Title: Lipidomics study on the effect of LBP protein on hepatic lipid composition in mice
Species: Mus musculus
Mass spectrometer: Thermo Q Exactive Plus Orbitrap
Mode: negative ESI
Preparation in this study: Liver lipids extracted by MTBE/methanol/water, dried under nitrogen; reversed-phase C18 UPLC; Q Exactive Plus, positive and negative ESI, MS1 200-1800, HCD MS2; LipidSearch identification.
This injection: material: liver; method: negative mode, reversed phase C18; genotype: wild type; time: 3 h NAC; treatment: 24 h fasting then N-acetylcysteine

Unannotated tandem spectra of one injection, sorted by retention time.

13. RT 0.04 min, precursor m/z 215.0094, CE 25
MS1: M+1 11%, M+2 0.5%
186.8974:1 215.0094:100

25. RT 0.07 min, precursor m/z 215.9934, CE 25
125.8723:18 144.0080:2 157.8622:26 170.8699:1 215.9930:100

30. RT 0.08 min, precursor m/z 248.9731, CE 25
112.9845:2 204.8972:2 248.9730:100

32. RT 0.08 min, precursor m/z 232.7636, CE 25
116.9201:6 132.8669:75 134.8644:100 159.0656:8 176.9412:5 188.9427:11 232.7638:57

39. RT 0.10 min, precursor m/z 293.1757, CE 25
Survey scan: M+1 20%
90.0828:12 100.1129:13 119.1365:12 193.1604:16 197.2334:14 218.8699:14 220.1467:24 221.1538:82 231.1985:16 236.1051:100 259.2405:12

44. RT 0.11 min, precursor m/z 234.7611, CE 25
132.8668:15 134.8646:100 136.8620:38 234.7612:63

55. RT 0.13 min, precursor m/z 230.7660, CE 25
132.8669:100 184.9496:6 230.7661:36

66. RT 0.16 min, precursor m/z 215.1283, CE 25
125.8723:73 157.8618:58 215.1270:100

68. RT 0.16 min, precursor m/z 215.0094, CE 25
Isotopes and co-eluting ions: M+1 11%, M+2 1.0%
214.9610:1 215.0093:100 215.0481:1 215.0587:1 215.1272:1

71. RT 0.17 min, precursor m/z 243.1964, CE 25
125.0963:11 146.9604:25 174.9555:100 181.1587:12 197.1904:11 225.1494:28 229.2266:13 243.1973:86

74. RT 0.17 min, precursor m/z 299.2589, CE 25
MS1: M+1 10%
76.8883:5 121.8406:6 208.8388:7 225.0007:6 252.9970:16 271.0074:10 299.2592:100

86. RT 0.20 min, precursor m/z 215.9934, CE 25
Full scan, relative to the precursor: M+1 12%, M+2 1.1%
125.8723:8 144.0078:2 157.8623:10 170.8701:1 197.2366:1 215.9930:100

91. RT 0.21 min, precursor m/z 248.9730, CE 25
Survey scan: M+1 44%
112.9843:2 204.8970:2 248.9729:100

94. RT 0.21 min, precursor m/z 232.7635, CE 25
132.8668:74 134.8644:100 159.0657:10 188.9424:5 232.7635:65

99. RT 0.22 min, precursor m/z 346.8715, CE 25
80.9931:6 135.1654:6 168.1889:6 175.8128:5 183.8527:5 197.2290:6 248.9731:100 346.8722:31

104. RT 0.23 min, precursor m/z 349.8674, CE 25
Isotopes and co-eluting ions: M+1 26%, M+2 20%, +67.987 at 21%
105.9392:53 301.2004:71 301.2390:100 321.8725:92

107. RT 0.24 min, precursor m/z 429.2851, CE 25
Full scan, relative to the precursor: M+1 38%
76.9056:44 83.0489:100 99.0076:64 281.0865:62 358.3655:48

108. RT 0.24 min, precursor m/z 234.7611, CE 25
132.8667:21 134.8644:100 136.8619:43 234.7611:58

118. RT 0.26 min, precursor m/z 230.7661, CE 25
132.8669:100 184.9500:8 230.7660:35

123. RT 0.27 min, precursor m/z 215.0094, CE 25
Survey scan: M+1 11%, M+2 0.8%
214.9600:1 215.0092:100 215.0479:1 215.0574:1 215.1274:1

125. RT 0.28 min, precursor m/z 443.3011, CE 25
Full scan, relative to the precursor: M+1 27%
75.0686:28 113.0234:100 144.9040:43 186.0143:30 228.8254:49 393.1386:34 398.7900:31

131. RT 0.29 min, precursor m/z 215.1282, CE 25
125.8720:88 157.8620:92 215.1275:100

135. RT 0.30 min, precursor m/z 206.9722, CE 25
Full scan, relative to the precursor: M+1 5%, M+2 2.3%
118.9920:14 162.9821:100 206.9723:51

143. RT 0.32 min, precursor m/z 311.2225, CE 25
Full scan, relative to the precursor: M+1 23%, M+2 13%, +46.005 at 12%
79.0244:7 130.1429:8 136.9085:10 146.9617:8 164.9267:8 174.9554:50 293.2126:29 311.2251:100

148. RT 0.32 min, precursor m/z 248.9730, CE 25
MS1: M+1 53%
112.9845:2 248.9729:100

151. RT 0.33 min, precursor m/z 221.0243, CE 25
133.0451:14 152.0473:17 175.0744:7 177.0342:100 177.0912:8 221.0247:96

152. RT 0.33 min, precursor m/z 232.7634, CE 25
97.0648:49 100.9251:38 108.8421:21 115.9199:31 116.9196:23 117.9283:24 132.8672:84 134.8647:89 145.9240:21 159.0660:98 176.9419:28 187.9353:22 188.9414:100 229.8017:24 232.7638:68

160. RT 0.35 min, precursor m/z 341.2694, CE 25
75.0077:100 115.9193:32 146.9392:19 222.8407:36 283.2637:59 297.2439:53 301.2000:36 301.2387:27 313.0555:22 341.2711:35

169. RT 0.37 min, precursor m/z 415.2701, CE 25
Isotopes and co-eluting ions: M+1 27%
113.0232:100 132.0847:43 134.1039:36 155.8403:45

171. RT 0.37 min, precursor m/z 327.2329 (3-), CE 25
83.7628:32 96.3699:38 110.9436:28 115.9202:31 136.9081:45 144.9003:38 146.9380:100 190.9282:85 222.8398:31 229.7247:31 233.1882:36 283.2449:70 875.9291:31

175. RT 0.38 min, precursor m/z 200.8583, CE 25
99.9247:15 139.1118:1 157.0869:1 183.1025:1 200.8583:100

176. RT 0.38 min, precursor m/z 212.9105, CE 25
118.9232:84 169.1225:6 195.1027:3 212.9103:100

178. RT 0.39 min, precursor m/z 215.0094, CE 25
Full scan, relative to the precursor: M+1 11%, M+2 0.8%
214.9604:1 214.9704:1 215.0093:100 215.0480:1 215.0586:1 215.1272:1

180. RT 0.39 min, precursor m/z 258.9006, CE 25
99.9247:16 200.8583:100

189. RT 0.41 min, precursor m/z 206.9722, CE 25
118.9920:15 162.9820:100 206.9722:42

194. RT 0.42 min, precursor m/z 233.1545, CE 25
97.0646:10 100.9253:4 104.8843:3 159.0650:15 176.9407:4 188.9418:7 189.0923:4 197.8556:5 233.1542:100

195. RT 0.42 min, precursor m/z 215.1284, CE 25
214.9598:1 215.0092:100 215.0480:1 215.1273:1

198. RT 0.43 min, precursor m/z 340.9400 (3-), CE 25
75.0077:32 83.5142:7 89.7414:7 90.9316:8 93.4719:6 98.2708:8 115.9195:43 126.2238:10 140.3064:7 158.9745:67 190.9285:9 222.8402:100 227.1939:7 254.7647:8 283.2640:12 297.2431:11 301.2037:7 677.1487:8 868.7837:8

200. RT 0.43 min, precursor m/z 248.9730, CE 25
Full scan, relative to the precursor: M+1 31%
112.9845:1 248.9729:100

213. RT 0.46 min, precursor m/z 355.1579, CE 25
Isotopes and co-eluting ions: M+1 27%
116.9275:20 204.8989:11 229.2525:13 301.2278:12 355.1595:100

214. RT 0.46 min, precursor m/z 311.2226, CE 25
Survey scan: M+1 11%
110.9459:11 145.8398:9 174.9553:44 212.9050:8 293.2119:19 311.2246:100

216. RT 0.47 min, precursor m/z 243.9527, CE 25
99.9248:7 100.9327:5 115.9196:51 117.9274:5 158.9745:27 185.8632:12 199.8507:21 200.8505:100 201.8664:7 203.8746:12 215.8452:27 217.9002:14

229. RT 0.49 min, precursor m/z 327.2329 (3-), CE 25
78.7922:24 81.6933:28 98.2695:26 98.7364:27 115.9196:100 130.1548:24 144.9225:52 146.2486:23 146.9374:31 158.9747:73 190.9272:48 199.8509:48 209.3299:27 222.8403:77 227.3500:31 228.9434:37 283.2448:78 301.2262:41 405.9288:30

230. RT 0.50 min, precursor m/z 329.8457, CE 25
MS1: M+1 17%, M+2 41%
99.9245:20 187.9504:17 225.7984:100 243.8075:43 323.8557:14

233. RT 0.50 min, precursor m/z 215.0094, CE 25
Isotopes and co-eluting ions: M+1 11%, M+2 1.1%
214.9610:1 214.9702:1 215.0093:100 215.0590:1 215.1276:1

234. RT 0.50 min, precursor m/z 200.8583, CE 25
99.9247:14 200.8578:100

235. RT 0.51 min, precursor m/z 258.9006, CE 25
99.9247:15 200.8583:100

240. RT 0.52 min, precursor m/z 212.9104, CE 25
118.9232:82 169.0863:3 169.1223:6 212.9103:100

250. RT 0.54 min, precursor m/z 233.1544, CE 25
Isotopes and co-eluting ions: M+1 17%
97.0646:5 100.9251:3 116.9198:4 159.0652:10 176.9414:3 188.9430:4 189.0906:3 227.8548:5 233.1542:100

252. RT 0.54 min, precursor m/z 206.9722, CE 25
99.9246:8 115.9199:5 118.9920:12 121.0285:8 135.0086:4 162.9820:100 163.0039:5 163.0174:4 163.0757:9 163.1125:5 200.7727:5 206.9721:50

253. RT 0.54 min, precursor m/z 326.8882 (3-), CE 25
75.0077:28 87.6507:16 100.9319:19 104.2624:15 104.2749:19 113.7160:15 115.9194:100 144.9224:50 146.9378:19 158.9746:55 175.9631:16 190.9279:34 196.6599:14 222.8402:78 283.2447:26 329.4601:19 408.6960:17 551.7551:16 611.8755:16

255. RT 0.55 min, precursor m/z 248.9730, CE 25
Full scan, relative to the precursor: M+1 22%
112.9846:1 248.9729:100

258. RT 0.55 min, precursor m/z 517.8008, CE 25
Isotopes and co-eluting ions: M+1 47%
85.3602:84 87.6579:69 126.2737:73 144.5193:100 295.0304:89 301.2134:92 461.6144:97

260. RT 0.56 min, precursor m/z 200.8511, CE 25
99.9247:100

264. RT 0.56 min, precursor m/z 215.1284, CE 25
214.9599:1 215.0094:100 215.0481:1 215.1278:1

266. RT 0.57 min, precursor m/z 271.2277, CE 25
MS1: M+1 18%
271.0319:4 271.1570:5 271.1911:17 271.2271:100

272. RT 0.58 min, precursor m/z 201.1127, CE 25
99.9247:100 100.9248:5 201.1124:11

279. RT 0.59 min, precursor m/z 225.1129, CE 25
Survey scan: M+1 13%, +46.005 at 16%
99.9246:51 110.9404:20 127.9361:20 144.8997:18 181.1231:23 181.1598:21 225.1137:100

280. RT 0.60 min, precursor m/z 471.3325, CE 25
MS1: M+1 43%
75.6414:35 83.5649:32 110.9425:52 227.4920:100

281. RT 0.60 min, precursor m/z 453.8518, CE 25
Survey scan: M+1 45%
199.8503:100 291.7659:55 301.2385:64 328.9898:59
